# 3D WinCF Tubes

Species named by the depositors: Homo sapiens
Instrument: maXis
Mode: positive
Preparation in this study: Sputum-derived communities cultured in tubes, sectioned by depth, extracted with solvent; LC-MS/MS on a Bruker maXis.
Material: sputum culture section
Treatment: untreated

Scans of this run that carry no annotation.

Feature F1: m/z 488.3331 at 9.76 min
#mz, Abund
417.256, 999
473.317, 839
361.193, 826
418.258, 183
362.196, 171
474.321, 152
449.317, 88
486.379, 77
89.062, 71
305.134, 60
177.112, 58
431.313, 55
166.093, 51
223.146, 51

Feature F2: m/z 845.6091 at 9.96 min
#mz, Abund
184.076, 999
845.612, 495
780.546, 362
721.485, 242
185.076, 234
297.100, 205
279.087, 186
146.986, 178
280.084, 166
785.577, 149
661.612, 136
662.614, 131
175.136, 113
780.682, 113

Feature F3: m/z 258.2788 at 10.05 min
#mz, Abund
175.063, 999
188.088, 282
146.058, 249
104.052, 162
188.070, 160
174.055, 144
163.109, 138
133.051, 135
106.063, 131
135.090, 120
88.035, 118
97.037, 118
159.062, 116
200.072, 116

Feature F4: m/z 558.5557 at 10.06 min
#mz, Abund
558.560, 999
166.057, 418
166.087, 339
120.084, 315
133.090, 315
205.111, 305
257.179, 285
404.275, 275
121.099, 271
306.287, 266
397.339, 261
408.358, 261
556.581, 261
292.118, 256

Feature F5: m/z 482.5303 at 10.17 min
#mz, Abund
482.531, 999
480.548, 451
254.284, 280
464.526, 211
282.314, 136
92.973, 111
258.277, 106
283.334, 101
280.289, 96
441.304, 94
123.120, 93
107.080, 91
175.876, 90
473.901, 90

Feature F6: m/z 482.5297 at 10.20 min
#mz, Abund
482.527, 999
480.552, 413
254.283, 255
464.515, 225
282.316, 190
465.512, 141
158.156, 131
283.320, 124
297.275, 124
362.138, 123
226.258, 118
296.347, 118
242.279, 111
480.479, 107

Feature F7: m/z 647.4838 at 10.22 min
#mz, Abund
647.486, 999
339.291, 233
184.073, 207
645.478, 207
333.205, 197
334.202, 157
389.227, 142
195.102, 138
645.442, 138
228.141, 131
192.117, 127
225.253, 127
561.427, 127
607.392, 123

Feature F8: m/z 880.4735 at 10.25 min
#mz, Abund
305.982, 999
880.475, 521
306.981, 472
283.992, 246
599.501, 246
152.107, 205
603.533, 205
158.128, 190
604.539, 185
547.488, 176
258.220, 173
684.026, 170
781.548, 167
578.540, 164

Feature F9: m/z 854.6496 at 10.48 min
#mz, Abund
854.655, 999
783.574, 448
782.560, 264
253.068, 253
725.553, 210
184.078, 176
349.155, 163
673.523, 151
578.609, 149
284.008, 140
679.435, 140
124.084, 138
303.157, 138
852.675, 136

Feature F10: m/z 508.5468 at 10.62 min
#mz, Abund
508.549, 999
256.263, 110
284.299, 82
403.370, 74
257.270, 67
506.569, 64
271.313, 61
282.318, 57
395.710, 57
462.422, 51
178.121, 49
348.934, 47
105.067, 46
258.294, 44

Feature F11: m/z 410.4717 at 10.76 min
#mz, Abund
410.470, 999
242.291, 151
408.354, 107
408.323, 95
201.162, 92
148.034, 89
85.102, 82
160.034, 78
325.096, 73
184.070, 71
198.182, 71
270.312, 71
152.002, 70
298.767, 70

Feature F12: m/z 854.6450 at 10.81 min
#mz, Abund
854.644, 999
783.567, 408
349.139, 218
852.567, 218
188.102, 199
784.564, 178
433.309, 171
666.500, 169
505.126, 166
118.084, 159
244.099, 157
437.224, 154
133.085, 150
742.545, 145
